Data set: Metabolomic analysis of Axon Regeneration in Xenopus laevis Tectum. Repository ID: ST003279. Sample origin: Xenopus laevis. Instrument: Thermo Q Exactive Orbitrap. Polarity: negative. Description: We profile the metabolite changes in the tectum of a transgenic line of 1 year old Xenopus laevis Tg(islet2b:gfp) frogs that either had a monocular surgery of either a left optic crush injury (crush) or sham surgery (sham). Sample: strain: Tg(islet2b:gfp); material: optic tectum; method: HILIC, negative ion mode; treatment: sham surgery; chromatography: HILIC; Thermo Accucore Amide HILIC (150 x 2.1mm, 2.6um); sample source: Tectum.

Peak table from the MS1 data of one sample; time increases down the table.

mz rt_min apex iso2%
384.936 8.30 3.5e3 -
87.729 8.30 1.5e3 -
228.903 8.33 3.2e3 -
119.946 8.33 2.5e3 -
240.929 8.33 2.4e3 -
170.833 8.33 1.9e3 -
150.886 8.33 1.6e3 -
102.956 8.39 2.0e4 -
80.974 8.49 1.4e4 -
82.971 8.49 6.2e3 -
789.548 8.49 1.9e3 -
87.729 8.51 1.4e3 -
180.972 8.54 3.2e4 -
208.064 8.54 2.5e4 -
102.956 8.54 1.7e4 -
248.961 8.54 1.4e4 -
170.944 8.54 1.3e4 -
158.846 8.54 1.1e4 -
128.959 8.54 1.0e4 -
105.018 8.54 9.2e3 -
210.061 8.54 8.1e3 -
316.948 8.54 5.3e3 -
218.093 8.54 4.7e3 -
172.941 8.54 3.7e3 -
158.990 8.54 2.8e3 -
170.832 8.54 2.8e3 -
162.912 8.54 2.7e3 -
182.896 8.54 2.5e3 -
230.900 8.54 2.5e3 -
118.930 8.54 2.3e3 -
172.830 8.54 1.9e3 -
136.861 8.54 1.8e3 -
105.959 8.54 1.6e3 -
150.886 8.54 1.6e3 -
286.081 8.54 1.5e3 -
330.964 8.54 1.5e3 -
222.906 8.54 1.4e3 -
114.989 8.54 1.3e3 -
298.888 8.54 1.2e3 -
92.927 8.56 9.6e3 -
